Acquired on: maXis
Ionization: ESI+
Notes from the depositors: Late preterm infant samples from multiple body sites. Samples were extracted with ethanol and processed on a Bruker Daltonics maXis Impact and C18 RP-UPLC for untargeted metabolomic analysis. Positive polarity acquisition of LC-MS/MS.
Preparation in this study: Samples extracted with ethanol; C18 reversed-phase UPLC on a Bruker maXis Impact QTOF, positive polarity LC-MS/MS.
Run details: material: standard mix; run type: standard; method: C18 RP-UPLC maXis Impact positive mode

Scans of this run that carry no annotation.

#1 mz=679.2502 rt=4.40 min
<peaks>
337.1035	53
338.1095	10
365.1359	100
366.1387	26
367.1398	3
391.0875	4
</peaks>

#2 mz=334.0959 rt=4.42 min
<peaks>
95.0515	2
105.0335	33
149.0597	100
150.0632	10
178.9991	3
197.0138	5
215.0228	9
</peaks>

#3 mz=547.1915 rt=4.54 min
<peaks>
105.0340	2
149.0601	3
233.0776	17
234.0819	2
337.1039	100
338.1073	21
407.0595	2
494.0024	3
</peaks>

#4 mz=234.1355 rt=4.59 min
<peaks>
91.0549	38
105.0462	9
105.0699	19
115.0550	12
117.0705	37
129.0700	20
141.0716	15
155.0598	11
155.0853	29
178.0767	23
179.0833	12
190.0773	12
191.0848	81
192.0901	23
202.0789	16
203.0844	84
204.0920	80
205.1006	54
217.1010	37
218.1080	100
219.1107	17
234.1376	17
</peaks>

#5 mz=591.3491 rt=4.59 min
<peaks>
149.0651	3
233.1328	11
278.1898	100
279.1920	22
280.2041	2
282.0818	6
337.1069	5
391.0923	2
407.0555	2
</peaks>

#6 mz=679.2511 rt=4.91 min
<peaks>
337.1033	52
338.1071	10
339.1114	2
365.1360	100
366.1400	19
367.1425	4
391.0820	3
</peaks>

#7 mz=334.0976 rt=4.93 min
<peaks>
95.0505	2
105.0340	38
106.0354	3
149.0600	100
150.0627	17
179.0004	3
197.0092	4
215.0208	12
285.0613	3
</peaks>

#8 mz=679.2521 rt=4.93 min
<peaks>
337.1044	51
338.1111	11
365.1354	100
366.1400	22
367.1397	5
</peaks>

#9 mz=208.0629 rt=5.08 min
<peaks>
70.9830	26
77.0393	11
105.0347	70
149.0625	19
184.1118	100
197.0130	22
197.0574	14
</peaks>

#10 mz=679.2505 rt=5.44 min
<peaks>
337.1050	55
338.1084	11
365.1360	100
366.1398	20
367.1424	3
</peaks>

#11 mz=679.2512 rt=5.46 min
<peaks>
336.0636	3
336.1208	98
337.1061	50
338.1121	12
365.0767	3
365.1354	100
366.1386	26
367.1442	4
</peaks>

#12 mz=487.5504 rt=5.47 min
<peaks>
149.0601	5
179.0034	2
197.0073	2
215.0220	3
268.0950	12
269.1007	2
305.0844	2
314.0862	11
316.0849	5
319.0970	6
328.1022	34
329.1077	3
333.1125	33
333.3061	3
334.0971	8
336.1183	3
342.1174	100
343.1187	5
370.0933	2
388.1102	6
390.1028	3
</peaks>

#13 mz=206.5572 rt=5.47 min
<peaks>
105.0341	10
156.0823	8
178.9997	9
184.1124	100
185.1143	34
197.0109	12
</peaks>

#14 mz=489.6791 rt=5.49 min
<peaks>
268.0966	26
269.0997	5
305.0816	4
314.0865	20
316.0851	4
319.0981	11
328.1021	44
329.1053	4
333.1136	33
334.1001	7
342.1178	100
343.1207	11
344.1150	2
378.0859	2
388.1073	6
489.6792	9
</peaks>

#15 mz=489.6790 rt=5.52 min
<peaks>
268.0966	28
269.0993	5
286.1071	2
305.0824	4
314.0864	22
315.0888	2
316.0856	4
319.0978	11
328.1019	45
329.1047	5
333.1134	34
334.0991	8
342.1176	100
343.1205	12
344.1147	2
378.0858	2
388.1066	7
489.6792	9
</peaks>

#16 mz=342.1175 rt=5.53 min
<peaks>
105.0340	24
106.0371	3
163.0758	24
164.0797	2
184.1110	5
212.1061	9
268.0959	100
269.0993	13
270.1018	3
286.1056	6
298.0751	6
305.0851	4
314.0872	16
316.0862	18
317.0881	2
319.0975	3
328.1028	21
333.1094	6
334.0959	32
335.0988	6
342.1172	14
</peaks>

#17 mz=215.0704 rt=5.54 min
<peaks>
56.9673	5
84.9978	5
103.0066	9
105.0328	8
121.0184	9
139.0256	4
156.0837	3
182.0957	3
184.0688	3
184.1120	100
185.1156	13
197.0118	4
212.1061	83
213.1104	13
</peaks>

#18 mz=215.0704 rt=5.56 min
<peaks>
84.9938	5
103.0093	7
105.0357	14
121.0167	10
184.1119	100
185.1135	8
196.1102	5
197.0126	6
212.1065	83
213.1110	5
</peaks>

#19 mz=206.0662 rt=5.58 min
<peaks>
105.0344	55
184.1115	100
185.1144	35
</peaks>

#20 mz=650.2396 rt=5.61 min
<peaks>
336.1205	91
337.1055	100
338.1095	18
339.1084	3
</peaks>

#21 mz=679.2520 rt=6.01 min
<peaks>
337.0425	2
337.1046	50
338.1091	10
365.1356	100
366.1385	22
367.1394	3
</peaks>

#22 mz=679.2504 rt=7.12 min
<peaks>
337.1040	50
338.1084	12
339.1086	2
365.1360	100
366.1392	24
367.1374	3
</peaks>

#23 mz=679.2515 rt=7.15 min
<peaks>
337.1044	49
338.1085	12
339.1123	2
365.1360	100
366.1376	19
</peaks>

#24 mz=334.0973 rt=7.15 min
<peaks>
105.0339	33
106.0398	4
149.0596	100
150.0628	8
197.0088	5
215.0240	16
216.0235	3
267.0511	4
</peaks>

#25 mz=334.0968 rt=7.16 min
<peaks>
105.0334	37
106.0376	6
149.0152	5
149.0600	100
150.0640	14
178.9998	5
197.0112	5
215.0229	15
</peaks>

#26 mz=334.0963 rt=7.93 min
<peaks>
105.0335	34
149.0596	100
150.0627	8
215.0226	10
</peaks>

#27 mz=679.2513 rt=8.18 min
<peaks>
337.1051	45
338.1071	11
365.1359	100
366.1407	20
367.1395	2
</peaks>

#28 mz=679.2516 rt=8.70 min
<peaks>
337.1044	52
338.1077	10
365.1351	100
366.1398	27
367.1443	4
</peaks>

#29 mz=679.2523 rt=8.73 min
<peaks>
337.1051	49
338.1094	10
365.1364	100
366.1382	19
367.1428	3
</peaks>

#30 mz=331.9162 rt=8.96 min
<peaks>
105.0338	23
149.0601	100
150.0645	11
214.8785	6
</peaks>

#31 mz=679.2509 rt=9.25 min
<peaks>
243.1000	2
337.1034	46
338.1065	11
339.1088	3
365.1357	100
366.1384	22
367.1397	4
</peaks>

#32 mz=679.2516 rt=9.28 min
<peaks>
337.1052	54
338.1073	11
339.1098	2
365.1369	100
366.1380	23
</peaks>

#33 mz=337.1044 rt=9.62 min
<peaks>
335.1814	5
337.1049	100
</peaks>

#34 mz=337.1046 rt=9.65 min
<peaks>
335.1845	5
337.1050	100
</peaks>

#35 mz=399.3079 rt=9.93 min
<peaks>
115.9634	5
117.9597	9
133.9736	14
149.9855	4
397.2960	6
399.3077	100
</peaks>

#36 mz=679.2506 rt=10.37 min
<peaks>
337.1038	47
338.1089	11
365.1360	100
366.1385	20
367.1422	2
</peaks>

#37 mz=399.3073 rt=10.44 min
<peaks>
115.9650	11
117.9598	5
133.9751	10
163.0731	7
397.2905	5
399.3086	100
</peaks>

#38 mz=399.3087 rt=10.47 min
<peaks>
115.9642	11
116.9720	10
117.9610	3
133.9765	8
149.9886	4
399.3081	100
</peaks>

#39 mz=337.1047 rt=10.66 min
<peaks>
335.1841	8
337.1041	100
</peaks>

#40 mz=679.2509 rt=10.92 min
<peaks>
337.1039	45
338.1078	12
365.1355	100
366.1381	22
367.1369	4
</peaks>

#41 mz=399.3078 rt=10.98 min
<peaks>
115.9647	10
116.9720	5
117.9600	3
133.9723	4
151.9805	3
177.9833	4
396.4170	6
399.3077	100
</peaks>

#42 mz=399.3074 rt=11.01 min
<peaks>
115.9640	11
116.9727	8
117.9582	3
133.9714	3
135.9701	3
287.9475	3
373.9660	3
399.3079	100
</peaks>

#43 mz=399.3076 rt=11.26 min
<peaks>
115.9620	9
116.9711	5
117.9618	5
118.9670	4
133.9743	5
191.1418	4
264.1003	4
352.6793	10
353.1812	4
353.6771	8
397.2918	4
399.3078	100
</peaks>

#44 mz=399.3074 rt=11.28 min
<peaks>
115.9643	12
116.9717	7
133.9725	3
135.9733	3
352.6805	6
375.9568	3
399.3075	100
</peaks>

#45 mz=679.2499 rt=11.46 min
<peaks>
243.0988	4
337.1052	51
338.1086	15
365.1354	100
366.1399	30
</peaks>

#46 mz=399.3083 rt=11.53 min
<peaks>
115.9646	16
116.9716	10
117.9613	5
133.9751	6
149.9862	4
397.2920	4
399.3085	100
</peaks>

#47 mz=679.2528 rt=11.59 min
<peaks>
337.1048	43
338.1065	14
365.0702	3
365.1357	100
366.1382	24
367.1443	4
</peaks>

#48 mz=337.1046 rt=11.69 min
<peaks>
115.9636	5
335.1539	8
335.1840	19
337.1038	100
</peaks>

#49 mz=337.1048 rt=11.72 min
<peaks>
115.9635	5
335.1884	18
337.1073	100
</peaks>

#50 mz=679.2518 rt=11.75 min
<peaks>
337.1041	50
338.1087	8
365.0750	4
365.1360	100
366.1389	23
367.1393	4
677.4785	4
</peaks>

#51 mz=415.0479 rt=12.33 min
<peaks>
105.0347	38
149.0598	100
150.0635	9
150.9838	8
168.9962	6
177.0018	3
194.9755	4
195.0103	5
212.9847	12
220.8993	3
220.9883	5
230.9964	4
239.0004	18
257.0097	3
265.0161	4
266.9087	3
283.0266	25
284.0290	2
318.7824	2
343.0349	2
</peaks>

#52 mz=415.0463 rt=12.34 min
<peaks>
105.0341	37
132.9728	3
148.9933	2
149.0597	100
150.0628	12
150.9849	12
168.9937	5
194.9728	4
195.0100	10
200.9801	2
212.9844	17
220.9901	3
230.9948	4
238.9664	2
239.0001	15
240.0018	2
257.0085	3
265.0164	5
283.0247	22
284.0309	4
343.0305	3
371.0423	3
</peaks>

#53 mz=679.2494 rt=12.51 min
<peaks>
337.1027	47
338.1070	12
339.1093	2
365.1340	100
366.1375	20
367.1388	3
</peaks>
